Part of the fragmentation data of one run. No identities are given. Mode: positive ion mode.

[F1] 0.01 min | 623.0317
mass=289.9416, height=62
mass=331.9537, height=102
mass=351.9591, height=72
mass=393.9709, height=214
mass=413.9765, height=148
mass=415.9720, height=131
mass=455.9873, height=169
mass=457.9836, height=60
mass=475.9924, height=181
mass=477.9890, height=375
mass=540.0060, height=958
mass=541.0094, height=111
mass=558.0170, height=300
mass=623.0318, height=999

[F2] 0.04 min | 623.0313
mass=289.9434, height=70
mass=331.9522, height=98
mass=351.9596, height=88
mass=393.9691, height=216
mass=413.9762, height=149
mass=415.9713, height=135
mass=455.9865, height=197
mass=457.9813, height=68
mass=475.9939, height=224
mass=477.9886, height=378
mass=540.0062, height=987
mass=541.0085, height=121
mass=558.0169, height=330
mass=623.0312, height=999

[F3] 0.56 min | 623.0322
mass=289.9418, height=69
mass=331.9525, height=94
mass=351.9593, height=85
mass=393.9699, height=224
mass=413.9767, height=145
mass=415.9725, height=134
mass=455.9868, height=212
mass=457.9795, height=71
mass=475.9915, height=248
mass=477.9890, height=399
mass=540.0057, height=999
mass=541.0097, height=110
mass=558.0159, height=305
mass=623.0320, height=983

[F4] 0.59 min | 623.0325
mass=289.9427, height=51
mass=331.9529, height=97
mass=351.9582, height=72
mass=393.9702, height=209
mass=413.9766, height=109
mass=415.9737, height=132
mass=455.9878, height=158
mass=457.9838, height=53
mass=475.9922, height=189
mass=477.9876, height=360
mass=540.0059, height=904
mass=541.0067, height=123
mass=558.0178, height=318
mass=623.0322, height=999

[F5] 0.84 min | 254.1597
mass=110.0696, height=999
mass=111.0719, height=62
mass=112.0848, height=48
mass=129.1008, height=157
mass=156.0757, height=709
mass=157.0787, height=63
mass=176.1175, height=192
mass=183.1481, height=138
mass=221.1387, height=86
mass=231.1224, height=386
mass=232.1252, height=67
mass=235.1184, height=61
mass=238.1658, height=49
mass=249.1340, height=143

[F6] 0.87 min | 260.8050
mass=110.0692, height=430
mass=112.0842, height=54
mass=129.0973, height=59
mass=156.0745, height=233
mass=162.1020, height=90
mass=191.0755, height=999
mass=191.1200, height=37
mass=192.0776, height=92
mass=207.1232, height=73
mass=217.1074, height=39
mass=235.1156, height=203
mass=236.1220, height=39
mass=249.1435, height=54
mass=253.1376, height=44

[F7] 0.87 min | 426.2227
mass=110.0686, height=114
mass=156.0759, height=210
mass=177.0596, height=229
mass=191.0755, height=999
mass=192.0785, height=65
mass=207.1219, height=85
mass=211.1176, height=54
mass=220.9356, height=53
mass=223.0528, height=80
mass=228.1437, height=99
mass=235.1184, height=175
mass=253.1302, height=196
mass=359.1641, height=104
mass=365.2057, height=75

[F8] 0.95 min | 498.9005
mass=158.9631, height=999
mass=159.9670, height=25
mass=177.0587, height=45
mass=191.0747, height=111
mass=226.9498, height=959
mass=227.9551, height=28
mass=430.2013, height=44

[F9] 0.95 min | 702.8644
mass=158.9624, height=221
mass=191.0746, height=52
mass=226.9503, height=999
mass=227.9545, height=32
mass=242.9248, height=26
mass=294.9399, height=47
mass=327.0485, height=27
mass=359.1658, height=22
mass=362.9248, height=108
mass=430.9140, height=47

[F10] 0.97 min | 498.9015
mass=119.0175, height=90
mass=127.0874, height=91
mass=129.0997, height=102
mass=158.9626, height=999
mass=177.0602, height=183
mass=191.0758, height=282
mass=197.1009, height=96
mass=226.9507, height=536
mass=335.0925, height=88
mass=359.1637, height=90
mass=365.1004, height=101
mass=430.1991, height=425
mass=431.1945, height=120
mass=432.2543, height=122

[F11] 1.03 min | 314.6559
mass=110.0678, height=167
mass=115.0836, height=157
mass=116.0689, height=177
mass=127.0852, height=999
mass=129.1006, height=330
mass=143.0788, height=368
mass=155.0799, height=340
mass=158.0894, height=323
mass=171.0753, height=565
mass=175.1168, height=994
mass=187.0698, height=232
mass=189.0848, height=480
mass=287.1333, height=148
mass=300.1181, height=261

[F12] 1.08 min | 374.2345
mass=110.0693, height=171
mass=112.0855, height=110
mass=129.1009, height=146
mass=157.1061, height=102
mass=183.1490, height=118
mass=226.1548, height=150
mass=229.1534, height=999
mass=230.1568, height=95
mass=231.1230, height=460
mass=237.1329, height=98
mass=251.1554, height=84
mass=254.1596, height=172
mass=271.1858, height=166
mass=365.2300, height=86

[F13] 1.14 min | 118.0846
mass=98.0601, height=69
mass=103.0566, height=37
mass=116.0662, height=57
mass=118.0850, height=999

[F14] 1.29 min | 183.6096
mass=99.0547, height=93
mass=110.0685, height=999
mass=111.0728, height=95
mass=113.9575, height=74
mass=116.9676, height=73
mass=120.0777, height=150
mass=131.9730, height=207
mass=132.9663, height=43
mass=136.0715, height=71
mass=147.0440, height=124
mass=156.0767, height=92
mass=162.1019, height=54
mass=169.0622, height=96
mass=182.0917, height=44

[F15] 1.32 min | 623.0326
mass=331.9550, height=107
mass=351.9597, height=94
mass=393.9689, height=199
mass=413.9784, height=122
mass=415.9729, height=133
mass=455.9869, height=177
mass=457.9865, height=86
mass=475.9935, height=228
mass=477.9890, height=367
mass=478.9886, height=52
mass=540.0063, height=979
mass=541.0106, height=103
mass=558.0167, height=301
mass=623.0325, height=999

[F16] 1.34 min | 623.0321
mass=289.9430, height=64
mass=331.9526, height=105
mass=351.9611, height=83
mass=393.9703, height=192
mass=413.9758, height=112
mass=415.9703, height=142
mass=455.9856, height=169
mass=457.9843, height=48
mass=475.9934, height=218
mass=477.9883, height=373
mass=540.0062, height=923
mass=541.0101, height=102
mass=558.0150, height=298
mass=623.0319, height=999

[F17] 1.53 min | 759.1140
mass=121.0629, height=248
mass=122.0687, height=27
mass=138.0899, height=62
mass=139.0931, height=23
mass=540.0092, height=39
mass=622.0291, height=999
mass=623.0281, height=116
mass=624.0369, height=31

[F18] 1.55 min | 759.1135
mass=121.0627, height=385
mass=122.0670, height=22
mass=138.0892, height=46
mass=540.0121, height=41
mass=622.0283, height=999
mass=623.0328, height=161
mass=624.0322, height=27

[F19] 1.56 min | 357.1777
mass=110.0711, height=251
mass=113.0703, height=75
mass=127.0832, height=166
mass=143.0782, height=133
mass=155.0799, height=70
mass=165.0501, height=87
mass=171.0779, height=143
mass=181.0984, height=89
mass=187.1057, height=999
mass=208.0728, height=64
mass=226.1531, height=85
mass=244.1278, height=353
mass=251.1121, height=92
mass=286.1470, height=107

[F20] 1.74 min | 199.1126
mass=110.0699, height=999
mass=111.0733, height=58
mass=129.1025, height=23
mass=136.0859, height=25
mass=154.0756, height=23
mass=156.0769, height=50
mass=166.0622, height=91
mass=167.0606, height=21
mass=169.1309, height=50
mass=178.1315, height=76
mass=181.1090, height=68
mass=190.1322, height=25
mass=197.0898, height=32
mass=197.1265, height=71

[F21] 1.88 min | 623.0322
mass=289.9426, height=47
mass=331.9530, height=102
mass=351.9622, height=70
mass=393.9681, height=184
mass=413.9772, height=152
mass=415.9728, height=147
mass=455.9869, height=198
mass=457.9835, height=69
mass=475.9943, height=182
mass=477.9892, height=403
mass=540.0048, height=984
mass=541.0081, height=124
mass=558.0175, height=280
mass=623.0324, height=999

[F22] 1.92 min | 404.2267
mass=110.0688, height=114
mass=129.1002, height=67
mass=130.0492, height=125
mass=147.0756, height=348
mass=186.0855, height=79
mass=227.1012, height=270
mass=231.1236, height=313
mass=244.1283, height=999
mass=245.1299, height=133
mass=266.1237, height=113
mass=266.1602, height=168
mass=299.1689, height=78
mass=323.1447, height=65
mass=351.1398, height=123

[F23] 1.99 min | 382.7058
mass=110.0708, height=745
mass=129.1006, height=260
mass=155.0801, height=212
mass=183.1459, height=183
mass=185.1021, height=221
mass=187.1059, height=999
mass=197.1013, height=175
mass=227.1013, height=189
mass=228.1323, height=260
mass=231.1258, height=458
mass=234.0853, height=230
mass=254.1595, height=563
mass=266.1647, height=229
mass=311.1805, height=215

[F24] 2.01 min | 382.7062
mass=110.0697, height=346
mass=129.1000, height=207
mass=155.0800, height=136
mass=156.0759, height=128
mass=183.1477, height=117
mass=185.1028, height=137
mass=187.1078, height=999
mass=188.1083, height=150
mass=231.1254, height=185
mass=254.1602, height=385
mass=271.1848, height=112
mass=311.1760, height=140
mass=339.1773, height=120
mass=357.1791, height=131

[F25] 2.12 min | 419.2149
mass=129.1005, height=143
mass=155.0794, height=154
mass=171.0755, height=179
mass=187.1059, height=999
mass=188.1075, height=126
mass=197.1030, height=447
mass=214.1283, height=244
mass=228.1323, height=122
mass=241.1268, height=122
mass=244.1272, height=132
mass=268.1300, height=117
mass=357.1764, height=157
mass=384.1977, height=397
mass=385.1994, height=112

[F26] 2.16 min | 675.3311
mass=112.0864, height=31
mass=157.1080, height=42
mass=227.1030, height=33
mass=241.1277, height=137
mass=243.1343, height=38
mass=259.0908, height=34
mass=269.1240, height=74
mass=511.2510, height=29
mass=528.2773, height=33
mass=529.2633, height=41
mass=546.2864, height=108
mass=658.3065, height=112
mass=659.3105, height=35
mass=675.3307, height=999

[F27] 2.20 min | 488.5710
mass=112.0850, height=362
mass=129.0653, height=448
mass=129.1004, height=652
mass=152.0337, height=432
mass=155.0800, height=333
mass=169.0593, height=740
mass=171.0745, height=702
mass=175.1187, height=504
mass=186.0851, height=554
mass=187.1059, height=619
mass=229.1174, height=355
mass=242.1128, height=445
mass=416.2270, height=999
mass=486.2550, height=774

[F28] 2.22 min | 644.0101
mass=171.0778, height=171
mass=175.1159, height=561
mass=226.1535, height=197
mass=244.1648, height=999
mass=300.1187, height=208
mass=330.1101, height=798
mass=331.1155, height=169
mass=457.2037, height=868
mass=458.2067, height=194
mass=474.2339, height=242
mass=488.1961, height=306
mass=580.3120, height=585
mass=581.3129, height=213
mass=644.0092, height=226

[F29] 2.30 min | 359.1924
mass=110.0693, height=32
mass=129.0982, height=60
mass=136.0752, height=79
mass=143.0789, height=33
mass=143.1165, height=140
mass=155.0839, height=25
mass=156.0786, height=24
mass=171.0763, height=41
mass=183.1482, height=275
mass=189.0854, height=999
mass=190.0872, height=58
mass=211.1450, height=32
mass=217.0837, height=24
mass=261.1387, height=25

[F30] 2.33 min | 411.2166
mass=127.0852, height=122
mass=139.0843, height=57
mass=155.0803, height=122
mass=187.1060, height=999
mass=188.1086, height=106
mass=219.1339, height=89
mass=228.1352, height=96
mass=233.1323, height=121
mass=244.1282, height=120
mass=283.1844, height=62
mass=294.1586, height=63
mass=311.1814, height=194
mass=340.2090, height=87
mass=368.2029, height=222

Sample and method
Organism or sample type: Staphylococcus aureus
MS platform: maXis
Setting: anaerobic culture
Material: culture supernatant XAD16 extract
Method: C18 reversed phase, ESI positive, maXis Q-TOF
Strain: JE2
Medium: BHI liquid medium
Treatment: monoculture
Study: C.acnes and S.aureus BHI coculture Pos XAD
